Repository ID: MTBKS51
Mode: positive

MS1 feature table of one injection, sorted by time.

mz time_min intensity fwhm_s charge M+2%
177.076 3.86 4.2e1 3 - -
429.169 3.88 3.1e1 4 - -
266.122 3.89 1.2e2 3 - -
355.171 3.90 9.4e1 4 - -
141.958 3.91 7.1e1 5 - -
425.076 3.96 1.3e2 5 - -
795.203 3.96 1.2e2 2 - -
411.079 3.96 1.2e2 4 - -
665.088 3.96 7.0e1 2 1 23
635.137 3.96 5.5e1 3 - -
208.067 3.97 1.3e2 4 - -
418.161 3.97 1.3e2 3 - -
612.147 3.97 1.2e2 2 1 -
432.175 3.97 9.5e1 2 - -
827.144 3.97 3.3e1 3 - -
426.074 3.97 3.3e1 3 - -
320.020 3.97 3.1e1 4 - -
700.254 3.97 3.1e1 4 - -
538.176 3.99 1.4e2 4 - -
225.145 4.00 6.2e1 3 - -
189.125 4.01 5.5e1 3 - -
209.154 4.01 4.1e1 3 - -
186.955 4.04 6.5e1 18 - -
141.959 4.06 8.5e1 58 - -
492.139 4.07 4.0e1 3 - -
757.192 4.08 6.7e1 3 - -
130.008 4.12 6.4e1 22 - -
207.062 4.14 7.5e1 5 - -
193.048 4.17 1.2e2 3 - -
154.986 4.17 3.3e1 6 - -
111.983 4.18 3.3e1 3 - -
326.062 4.19 3.3e1 3 - -
476.294 4.22 5.5e1 4 - -
520.169 4.23 3.1e1 3 - -
649.072 4.25 5.0e1 4 - -
340.152 4.26 1.2e2 3 - -
377.039 4.26 5.6e1 3 - -
417.058 4.26 5.5e1 5 - -
127.038 4.26 5.2e1 4 - -
449.101 4.29 1.1e2 4 - -
449.097 4.30 8.6e1 4 - -
235.619 4.33 1.1e2 2 - -
237.187 4.33 8.7e1 3 - -
625.161 4.33 3.3e1 4 - -
741.195 4.34 5.8e1 4 - -
154.991 4.34 3.1e1 8 - -
182.976 4.36 3.4e1 4 - -
207.137 4.37 4.1e1 2 - -
202.087 4.38 4.4e1 4 - -
520.307 4.38 3.9e1 3 - -
443.283 4.40 1.1e2 4 - -
512.191 4.41 4.6e1 3 - -
130.064 4.44 1.4e2 4 - -
421.011 4.44 8.2e1 4 - -
452.023 4.44 7.6e1 3 - -
205.041 4.44 7.4e1 3 - -
240.068 4.44 5.1e1 3 - -
455.029 4.44 4.9e1 4 - -
402.112 4.44 4.6e1 2 - -
877.158 4.44 3.9e1 3 - -
447.092 4.44 3.4e1 4 - -
799.312 4.45 9.7e1 3 - -
206.051 4.45 6.5e1 3 - -
177.049 4.45 5.7e1 3 - -
118.032 4.45 4.8e1 3 - -
161.081 4.45 4.6e1 4 - -
441.170 4.46 3.7e1 4 - -
102.014 4.50 6.8e1 30 - -
165.126 4.54 6.0e1 3 - -
189.130 4.54 5.0e1 4 - -
225.147 4.55 1.4e2 3 - -
440.103 4.55 1.4e2 3 1 -
425.148 4.55 3.4e1 2 - -
123.083 4.55 3.2e1 3 - -
111.980 4.55 3.1e1 10 - -
632.060 4.59 1.1e2 3 - -
528.041 4.59 8.9e1 5 - -
287.052 4.59 4.5e1 4 - -
1211.198 4.59 3.4e1 2 - -
675.096 4.59 3.3e1 4 - -
658.194 4.59 3.1e1 5 - -
569.074 4.60 3.9e1 4 - -
341.137 4.64 4.3e1 3 - -
111.982 4.64 3.3e1 4 - -
503.174 4.65 8.9e1 4 - -
219.097 4.68 7.4e1 4 - -
783.281 4.68 4.8e1 3 - -
158.002 4.70 1.2e2 62 - -
374.136 4.72 7.6e1 3 - -
102.012 4.75 4.2e1 8 - -
343.115 4.76 4.1e1 4 - -
159.964 4.76 3.2e1 3 - -
111.983 4.77 3.5e1 6 - -
441.122 4.78 1.2e2 5 1 -
436.169 4.79 7.3e1 4 - -
325.103 4.79 5.0e1 6 - -
155.069 4.79 3.3e1 4 - -
441.127 4.79 1.1e2 3 1 -
130.008 4.81 6.9e1 36 - -
350.001 4.86 1.2e2 5 - -
